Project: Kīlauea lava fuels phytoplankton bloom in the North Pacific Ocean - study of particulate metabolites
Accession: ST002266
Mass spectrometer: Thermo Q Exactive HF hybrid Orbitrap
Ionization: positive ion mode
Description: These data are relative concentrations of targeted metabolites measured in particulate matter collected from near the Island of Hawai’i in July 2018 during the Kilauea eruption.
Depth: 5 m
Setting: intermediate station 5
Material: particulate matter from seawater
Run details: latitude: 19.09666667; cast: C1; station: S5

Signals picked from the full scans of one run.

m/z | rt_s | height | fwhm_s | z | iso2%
111.0206 | 303 | 5.3e5 | 2 | - | -
111.5221 | 303 | 6.3e4 | 2 | - | -
99.0138 | 303 | 3.2e4 | 2 | - | -
111.5380 | 303 | 4.8e4 | 7 | - | -
135.9923 | 303 | 3.2e4 | 113 | - | -
119.0856 | 304 | 3.4e4 | 5 | - | -
167.9820 | 305 | 4.4e4 | 164 | - | -
120.0238 | 305 | 2.9e5 | 3 | - | -
622.3647 | 305 | 4.7e4 | 2 | - | -
99.0139 | 306 | 3.7e4 | 5 | - | -
245.1384 | 308 | 1.0e5 | 2 | - | -
120.0238 | 308 | 2.9e5 | 16 | - | -
227.1278 | 308 | 5.0e4 | 2 | - | -
171.1015 | 308 | 5.2e4 | 2 | - | -
172.9962 | 308 | 4.1e4 | 3 | - | -
189.1122 | 309 | 5.9e4 | 3 | - | -
144.9945 | 309 | 3.3e4 | 12 | - | -
155.0597 | 309 | 8.5e4 | 3 | - | -
99.0140 | 309 | 3.9e4 | 2 | - | -
309.1123 | 310 | 8.5e4 | 3 | - | -
268.0857 | 310 | 8.1e4 | 3 | - | -
175.5731 | 310 | 6.8e4 | 3 | - | -
221.0598 | 310 | 6.1e4 | 2 | - | -
111.5222 | 310 | 5.3e4 | 9 | - | -
222.6243 | 310 | 4.3e4 | 3 | - | -
211.0942 | 310 | 3.5e4 | 3 | - | -
195.0814 | 310 | 1.2e5 | 5 | - | -
171.1016 | 310 | 6.8e4 | 2 | - | -
188.5635 | 311 | 1.9e5 | 2 | - | -
119.0857 | 311 | 3.2e4 | 5 | - | -
111.5378 | 311 | 4.1e4 | 10 | - | -
183.9886 | 312 | 6.4e4 | 117 | - | -
102.0274 | 312 | 5.6e4 | 4 | - | -
99.0141 | 312 | 3.2e4 | 2 | - | -
652.4118 | 312 | 4.5e4 | 5 | - | -
188.5635 | 313 | 1.8e5 | 2 | - | -
169.0088 | 314 | 6.0e4 | 75 | - | -
156.9907 | 314 | 2.5e5 | 4 | - | -
95.0497 | 315 | 6.5e5 | 9 | - | -
94.5461 | 315 | 1.8e5 | 20 | - | -
172.9959 | 315 | 3.2e4 | 7 | - | -
99.0139 | 315 | 4.2e4 | 2 | - | -
156.9906 | 316 | 2.3e5 | 2 | - | -
102.0410 | 316 | 6.8e4 | 18 | - | -
124.0414 | 317 | 1.9e5 | 3 | - | -
418.1763 | 317 | 3.7e4 | 4 | - | -
276.9841 | 318 | 5.3e4 | 3 | - | -
99.0141 | 319 | 3.2e4 | 4 | - | -
202.1438 | 319 | 6.2e4 | 3 | - | -
156.1384 | 319 | 3.6e4 | 2 | - | -
184.1333 | 319 | 8.1e4 | 3 | - | -
156.9907 | 320 | 2.5e5 | 4 | - | -
94.5461 | 320 | 1.9e5 | 6 | - | -
172.9963 | 320 | 3.8e4 | 14 | - | -
150.0852 | 321 | 2.6e5 | 4 | - | -
211.0965 | 321 | 8.4e4 | 3 | - | -
99.0141 | 321 | 3.8e4 | 2 | - | -
157.1224 | 321 | 3.6e4 | 8 | - | -
157.0859 | 321 | 3.3e4 | 7 | - | -
233.0785 | 321 | 1.4e5 | 3 | - | -
149.0598 | 321 | 2.6e5 | 3 | 1 | -
105.0339 | 321 | 5.4e4 | 4 | - | -
222.6245 | 322 | 4.4e4 | 6 | - | -
111.5220 | 322 | 7.3e4 | 3 | - | -
158.0029 | 324 | 6.2e5 | 8 | - | -
120.0238 | 324 | 2.4e5 | 12 | - | -
156.9907 | 324 | 2.6e5 | 8 | - | -
111.5380 | 324 | 4.7e4 | 7 | - | -
317.1497 | 324 | 4.6e4 | 3 | - | -
408.2493 | 324 | 3.3e4 | 2 | - | -
114.9647 | 324 | 3.2e4 | 52 | - | -
463.2297 | 324 | 5.2e4 | 3 | - | -
111.5219 | 325 | 6.3e4 | 5 | - | -
329.2162 | 325 | 5.9e4 | 3 | - | -
464.2356 | 325 | 3.9e4 | 2 | - | -
151.0915 | 325 | 7.6e4 | 4 | - | -
102.0422 | 325 | 4.6e4 | 9 | - | -
403.1663 | 325 | 4.3e4 | 2 | - | -
102.0275 | 325 | 5.9e4 | 5 | - | -
111.0207 | 326 | 5.6e5 | 3 | - | -
94.5460 | 327 | 1.9e5 | 22 | - | -
141.9834 | 327 | 6.1e4 | 12 | - | -
373.2334 | 327 | 3.2e4 | 2 | - | -
188.5634 | 327 | 2.0e5 | 3 | - | -
102.0422 | 327 | 5.2e4 | 4 | - | -
147.0663 | 327 | 4.1e4 | 3 | - | -
181.0478 | 327 | 5.0e4 | 25 | - | -
99.0140 | 327 | 3.4e4 | 2 | - | -
111.0206 | 328 | 6.2e5 | 12 | - | -
111.5222 | 328 | 5.2e4 | 6 | - | -
95.0496 | 328 | 5.6e5 | 5 | - | -
316.1756 | 328 | 6.0e4 | 3 | - | -
344.2069 | 328 | 5.8e4 | 2 | - | -
99.0140 | 328 | 3.9e4 | 2 | - | -
183.1016 | 328 | 3.7e4 | 15 | - | -
245.9356 | 329 | 3.2e4 | 50 | - | -
158.0029 | 329 | 6.0e5 | 6 | - | -
141.9835 | 330 | 6.8e4 | 21 | - | -
299.1619 | 330 | 5.4e4 | 3 | - | -
172.9962 | 330 | 3.5e4 | 4 | - | -
